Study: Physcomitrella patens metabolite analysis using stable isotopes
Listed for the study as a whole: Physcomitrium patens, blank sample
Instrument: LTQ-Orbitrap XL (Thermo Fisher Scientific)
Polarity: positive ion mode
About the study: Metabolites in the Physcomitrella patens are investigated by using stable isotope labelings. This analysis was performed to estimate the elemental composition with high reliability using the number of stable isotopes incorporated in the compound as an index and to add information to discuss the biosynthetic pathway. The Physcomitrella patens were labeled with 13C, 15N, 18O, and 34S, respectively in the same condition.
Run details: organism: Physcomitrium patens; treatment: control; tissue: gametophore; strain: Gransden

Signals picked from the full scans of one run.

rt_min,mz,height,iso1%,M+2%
18.35,207.163,1.7e4,-,-
18.35,207.658,1.7e4,-,-
18.35,191.070,1.6e4,-,-
18.38,404.155,1.3e5,16,-
18.38,206.661,7.6e4,18,-
18.38,130.065,5.3e4,-,-
18.38,412.318,3.0e4,-,-
18.38,206.668,2.3e4,23,-
18.38,222.652,2.1e4,35,-
18.41,387.129,7.4e4,17,-
18.41,369.118,2.9e4,17,-
18.41,333.097,1.9e4,-,-
18.41,197.041,1.8e4,-,-
18.48,464.167,2.2e4,-,-
18.52,158.961,1.2e5,-,-
18.52,165.055,7.5e4,9,-
18.52,309.097,3.8e4,-,-
18.52,327.107,3.5e4,-,-
18.52,147.044,2.0e4,-,-
18.56,534.212,4.1e4,19,-
18.60,578.227,2.7e4,29,-
18.63,418.134,1.5e5,19,-
18.63,408.177,3.9e4,14,-
18.63,294.101,3.7e4,-,-
18.67,130.159,1.5e5,-,-
18.67,401.108,1.2e5,16,-
18.67,492.186,3.9e4,50,-
18.67,553.214,3.7e4,22,-
18.67,383.097,3.1e4,11,-
18.70,300.199,1.3e5,30,-
18.70,424.171,9.8e4,16,-
18.70,259.202,5.6e4,-,-
18.70,599.390,5.1e4,34,8
18.70,310.092,4.8e4,14,-
18.70,738.280,4.1e4,39,-
18.70,572.255,2.3e4,-,-
18.75,158.961,9.4e4,3,-
18.75,508.312,6.1e4,22,-
18.75,377.641,2.3e4,40,-
18.79,434.166,1.6e4,14,-
18.83,411.150,5.2e4,-,-
18.83,307.175,3.4e4,-,-
18.83,376.223,2.4e4,-,-
18.83,770.270,2.0e4,-,-
18.83,398.166,1.9e4,-,-
18.87,369.644,1.6e5,30,-
18.87,102.034,3.9e4,-,-
18.87,886.465,3.4e4,112,-
18.91,337.212,1.2e5,14,-
18.91,274.238,8.8e4,15,-
19.00,388.254,8.6e4,15,-
19.00,443.170,5.0e4,41,-
19.00,114.091,2.4e4,-,-
19.00,371.228,2.0e4,-,-
19.04,406.747,3.7e4,-,-
19.04,515.689,2.6e4,44,-
19.04,314.217,2.2e4,-,-
19.04,245.186,2.1e4,-,-
19.04,507.692,1.8e4,-,-
19.08,531.135,9.2e4,21,-
19.08,548.161,7.1e4,21,-
19.08,174.112,4.8e4,-,-
19.08,451.168,3.8e4,56,-
19.08,438.151,2.6e4,16,-
19.08,195.065,2.5e4,-,-
19.08,438.197,2.4e4,-,-
19.08,387.129,2.1e4,-,-
19.08,259.202,1.7e4,-,-
19.08,219.170,1.7e4,-,-
19.12,328.103,1.3e5,14,-
19.12,382.161,8.8e4,16,-
19.12,404.155,8.1e4,15,-
19.12,398.166,5.2e4,-,-
19.12,410.166,5.1e4,15,-
19.12,381.139,3.3e4,-,-
19.12,352.142,1.8e4,-,-
19.12,236.095,1.7e4,-,-
19.16,756.291,1.4e5,42,9
19.16,158.961,1.3e5,6,-
19.16,372.093,1.1e5,14,-
19.16,217.097,9.1e4,-,-
19.16,147.044,5.4e4,7,-
19.16,355.066,2.3e4,-,-
19.21,730.883,1.8e4,54,-
19.25,199.988,1.4e5,5,-
19.25,227.983,1.3e5,-,-
19.25,111.020,7.8e4,-,-
19.25,112.018,2.9e4,-,-
19.25,184.961,2.4e4,-,-
19.25,690.217,2.3e4,32,-
19.25,201.008,2.1e4,-,-
19.25,259.050,1.6e4,-,-
19.25,236.939,1.6e4,-,-
19.33,481.229,3.1e4,-,-
19.37,171.149,1.4e5,9,-
19.37,102.091,9.1e4,4,-
19.37,110.020,8.7e4,-,-
19.37,385.317,4.5e4,-,-
19.37,338.145,4.1e4,-,-
19.37,160.133,3.5e4,-,-
19.37,411.092,3.3e4,-,-
19.37,249.061,1.7e4,-,-
19.42,384.186,5.2e4,-,-
19.42,548.161,4.9e4,23,-
19.42,446.129,4.3e4,-,-
19.42,377.146,3.5e4,-,-
19.42,620.209,3.0e4,44,-
19.42,367.160,2.4e4,-,-
19.46,404.228,2.5e4,-,-
19.46,970.116,1.7e4,59,-
19.50,274.238,9.2e4,-,-
19.50,507.692,3.6e4,54,-
19.50,408.177,3.6e4,20,-
19.50,362.207,2.4e4,17,-
19.50,450.187,1.6e4,-,-
19.54,443.170,1.1e5,41,-
19.54,369.118,9.5e4,13,-
19.54,351.107,7.2e4,17,-
19.54,390.139,7.1e4,16,-
19.54,373.113,4.3e4,20,-
19.54,319.081,3.4e4,-,-
19.54,355.102,3.4e4,-,-
19.54,387.129,2.8e4,-,-
19.54,337.092,2.3e4,-,-
19.54,410.166,2.1e4,-,-
19.54,409.111,1.9e4,-,-
19.54,440.040,1.8e4,-,-
19.58,394.179,7.6e4,15,-
19.58,245.186,2.3e4,-,-
19.62,273.223,8.6e4,14,102
19.62,274.216,8.3e4,-,-
19.62,273.227,5.8e4,16,-
19.62,273.232,5.8e4,16,-
19.62,273.207,4.4e4,-,-
19.62,273.204,4.2e4,-,-
19.62,273.240,2.3e4,31,-
19.62,273.187,2.1e4,-,-
19.62,273.198,2.0e4,-,-
19.65,378.202,1.1e5,16,-
19.65,545.427,9.0e4,-,-
19.65,432.280,9.0e4,17,-
19.65,436.171,3.5e4,23,-
19.65,463.182,3.1e4,18,-
19.65,251.139,1.9e4,-,-
19.65,815.647,1.9e4,-,-
19.65,669.276,1.6e4,-,-
19.69,273.208,3.7e4,-,-
19.72,383.164,2.3e4,-,-
19.72,337.212,2.0e4,-,-
19.80,378.649,1.6e5,38,-
19.80,513.124,1.4e5,24,-
19.80,171.149,1.3e5,-,-
19.80,574.270,4.9e4,26,-
19.80,395.191,3.1e4,-,-
19.80,557.244,2.6e4,26,-
19.80,413.755,2.3e4,40,-
19.80,377.087,2.1e4,-,-
19.80,130.008,2.0e4,-,-
19.80,585.054,2.0e4,-,-
19.80,584.046,1.8e4,-,-
19.84,158.961,1.3e5,-,-
19.84,448.145,3.0e4,-,-
19.88,538.213,4.8e4,24,-
19.88,390.140,1.6e4,-,-
19.97,299.076,1.5e5,10,-
19.97,430.134,1.1e5,18,-
19.97,163.039,8.9e4,8,-
19.97,462.187,7.0e4,21,-
19.97,413.108,3.6e4,-,-
19.97,450.343,2.4e4,26,-
19.97,444.176,1.9e4,-,-
19.97,232.118,1.9e4,13,-
19.97,472.208,1.6e4,-,-
19.97,561.218,1.6e4,52,-
20.01,822.246,4.1e4,30,7
20.01,412.181,3.4e4,-,-
20.01,377.144,2.5e4,-,-
20.01,560.247,1.8e4,15,-
20.05,363.165,5.3e4,14,-
20.05,398.202,4.7e4,17,-
20.05,381.176,4.3e4,16,-
20.05,478.182,2.4e4,-,-
20.05,392.182,2.4e4,-,-
20.08,756.291,1.3e5,40,9
20.08,340.160,9.2e4,12,-
20.08,249.061,4.8e4,-,-
20.08,434.166,3.2e4,20,-
20.12,480.162,3.5e4,-,-
20.12,381.998,3.5e4,17,-
20.12,446.129,2.5e4,-,-
20.12,210.170,2.3e4,-,-
20.12,386.108,1.9e4,-,-
20.17,391.160,8.6e4,16,-
20.17,408.186,6.1e4,18,-
20.17,193.143,5.8e4,8,-
20.17,332.872,5.7e4,50,-
20.17,199.029,5.0e4,-,-
20.17,260.258,4.8e4,12,-
20.17,300.108,3.0e4,10,-
20.17,353.045,2.3e4,-,-
20.17,238.201,2.2e4,-,-
20.17,378.027,1.9e4,-,-
20.17,340.197,1.6e4,-,-
20.21,476.307,7.3e4,20,-
20.21,280.121,6.3e4,-,-
20.21,171.034,2.4e4,-,-
20.21,159.084,1.8e4,-,-
20.25,400.124,1.3e5,17,-
20.25,491.212,2.9e4,27,-
20.25,443.170,2.3e4,59,-
20.25,434.129,2.0e4,-,-
20.25,764.382,1.6e4,-,-
20.29,119.107,6.1e4,5,-
20.29,132.004,2.3e4,-,-
20.29,281.160,1.6e4,-,-
20.33,460.145,6.2e4,-,-
20.33,129.127,4.2e4,-,-
20.33,275.160,3.8e4,-,-
20.33,425.108,3.5e4,-,-
20.33,443.118,2.8e4,17,-
20.33,348.192,2.7e4,-,-
20.33,657.393,2.6e4,-,-
20.38,326.217,1.2e5,14,-
20.38,430.134,6.8e4,18,-
20.38,822.246,3.4e4,32,-
20.38,508.239,2.5e4,17,-
20.38,135.102,2.4e4,-,-
20.38,149.045,2.4e4,-,-
20.38,473.202,2.2e4,22,-
20.38,337.092,2.0e4,-,-
20.38,395.098,1.9e4,-,-
20.38,223.064,1.9e4,-,-
20.42,171.149,1.3e5,-,-
20.42,102.091,9.6e4,-,-
20.42,356.191,1.8e4,-,-
20.46,468.161,1.3e5,19,-
20.46,436.171,8.3e4,20,-
20.46,384.186,2.7e4,-,-
20.46,742.503,2.6e4,-,-
20.46,287.224,2.0e4,-,-
20.46,287.248,1.8e4,-,-
20.49,548.227,7.1e4,24,4
20.49,350.207,3.2e4,-,-
20.49,474.161,3.1e4,-,-
20.49,416.228,3.1e4,-,-
20.49,288.231,3.0e4,-,-
20.49,198.149,2.7e4,-,-
20.49,742.303,2.3e4,-,-
20.49,742.703,2.1e4,-,-
20.53,346.132,7.9e4,13,4
20.53,307.175,7.3e4,-,-
20.53,145.122,3.2e4,-,-
20.53,324.202,2.6e4,-,-
20.57,274.238,2.9e4,-,-
20.57,173.030,2.5e4,-,-
20.61,294.097,3.0e4,-,-
20.61,516.201,2.1e4,30,-
20.65,186.956,1.6e5,-,-
20.65,424.181,1.4e5,18,-
20.65,389.144,6.3e4,15,-
20.65,328.233,1.6e4,-,-
20.69,376.223,7.8e4,15,-
20.69,492.244,6.8e4,21,-
20.69,520.333,6.4e4,23,-
20.69,457.207,4.9e4,-,-
20.69,506.217,4.0e4,20,-
20.69,669.277,3.2e4,41,-
20.69,522.182,2.6e4,16,-
20.69,332.197,2.2e4,-,-
20.69,345.116,2.0e4,-,-
20.69,439.196,1.7e4,-,-
20.69,560.247,1.6e4,-,-
20.69,201.557,1.6e4,-,-
20.73,305.123,1.3e5,12,-
20.73,231.050,1.2e5,8,-
20.73,332.153,8.3e4,12,-
20.73,411.092,5.8e4,-,-
20.73,287.113,5.7e4,-,-
20.73,289.176,5.7e4,-,-
20.73,127.039,4.0e4,-,-
20.73,417.072,3.1e4,-,-
20.73,662.286,3.1e4,-,-
20.73,209.543,3.1e4,-,-
20.73,416.228,2.9e4,-,-
20.73,432.150,2.3e4,-,-
20.73,368.192,1.9e4,-,-
20.73,418.080,1.9e4,-,-
20.73,397.113,1.8e4,-,-
20.78,307.175,1.3e5,14,-
20.78,249.061,1.2e5,5,-
20.78,352.233,1.0e5,20,-
20.78,357.154,7.4e4,19,-
20.78,145.122,3.9e4,-,-
20.78,262.129,3.9e4,-,-
20.78,339.144,3.7e4,22,-
20.78,438.233,2.2e4,-,-
20.78,447.095,2.1e4,-,-
20.78,377.087,2.0e4,-,-
20.78,206.066,1.8e4,-,-
20.78,446.087,1.6e4,-,-
20.82,324.202,4.9e4,16,-
20.82,621.256,2.9e4,35,-
20.82,338.217,2.3e4,-,-
20.82,435.090,1.7e4,-,-
20.90,420.150,6.0e4,-,-
20.94,468.161,1.2e5,17,-
20.94,461.195,4.9e4,18,-
20.94,702.224,4.5e4,-,-
20.94,504.201,2.1e4,28,-
20.94,388.160,2.1e4,-,-
20.94,438.048,1.8e4,-,-
20.94,326.181,1.8e4,-,-
20.94,266.087,1.6e4,-,-
20.98,171.149,1.4e5,-,-
20.98,182.985,1.1e5,5,-
20.98,436.342,4.3e4,-,-
20.98,167.013,3.3e4,-,-
20.98,466.182,2.6e4,-,-
21.02,429.176,7.3e4,19,-
21.02,494.260,3.8e4,-,-
21.02,404.155,3.1e4,-,-
21.02,459.222,2.4e4,-,-
21.06,660.271,5.4e4,29,-
21.06,425.108,4.8e4,-,-
21.06,412.218,2.8e4,-,-
21.06,409.164,2.7e4,-,-
21.06,443.118,2.5e4,-,-
21.09,536.343,1.1e5,23,-
21.09,287.206,5.0e4,-,-
21.09,393.140,2.9e4,-,-
21.09,522.182,2.3e4,-,-
21.09,275.076,2.1e4,-,-
21.12,287.262,7.7e4,15,-
21.12,287.177,7.1e4,15,-
21.12,287.284,6.5e4,27,-
21.12,287.184,5.4e4,28,-
21.12,311.097,4.4e4,-,-
21.12,111.020,3.9e4,-,-
21.12,293.086,2.9e4,-,-
21.12,132.102,2.8e4,-,-
21.12,386.646,2.4e4,32,-
21.12,800.176,2.3e4,46,-
21.12,184.985,2.0e4,-,-
21.12,197.712,1.8e4,-,-
21.12,112.018,1.7e4,-,-
21.12,188.630,1.7e4,-,-
21.12,288.366,1.7e4,-,-
21.12,188.626,1.7e4,-,-
21.12,400.591,1.7e4,41,-
21.15,859.684,1.3e5,48,-
21.15,564.359,7.0e4,23,-
21.15,200.165,3.7e4,-,-
21.15,490.228,3.2e4,-,-
21.15,651.266,2.7e4,33,-
21.15,286.669,1.8e4,37,-
21.15,287.513,1.7e4,-,-
21.18,287.255,7.9e4,32,-
21.18,287.208,5.7e4,-,-
21.18,287.173,3.0e4,-,-
21.18,287.798,2.8e4,-,-
21.18,287.162,2.5e4,38,-
21.18,876.155,1.6e4,-,-
21.22,129.127,5.4e4,-,-
21.22,621.255,5.0e4,-,-
21.22,797.324,4.4e4,40,12
21.22,111.117,4.3e4,-,-
21.22,287.264,4.1e4,27,-
21.22,339.174,2.9e4,-,-
21.22,366.139,2.1e4,-,-
21.22,147.138,1.8e4,-,-
21.25,309.191,1.9e4,-,-
21.29,141.959,4.8e4,-,-
21.33,468.161,9.0e4,25,-
21.33,426.197,8.2e4,22,-
21.33,391.160,2.4e4,-,-
21.33,344.254,2.1e4,-,-
21.33,506.260,2.1e4,27,-
21.33,409.170,1.8e4,-,-
21.37,476.166,5.0e4,-,-
21.37,436.342,4.9e4,22,-
21.41,713.422,5.1e4,37,-
21.41,357.215,4.9e4,37,-
21.41,389.053,2.4e4,-,-
21.41,388.045,2.2e4,-,-
21.41,335.134,1.8e4,-,-
21.45,362.207,6.8e4,17,-
21.45,536.343,6.6e4,24,-
21.45,317.123,6.4e4,11,-
21.45,380.191,4.1e4,-,-
21.45,210.149,3.2e4,-,-
21.45,1052.610,3.2e4,45,-
21.45,193.122,2.8e4,-,-
21.45,357.116,2.6e4,-,-
21.45,332.197,2.3e4,-,-
21.45,299.113,2.2e4,-,-
21.48,400.218,1.0e5,12,-
21.48,252.087,8.6e4,11,-
21.48,428.249,5.1e4,-,-
21.48,231.050,5.1e4,12,-
21.48,360.139,5.0e4,-,-
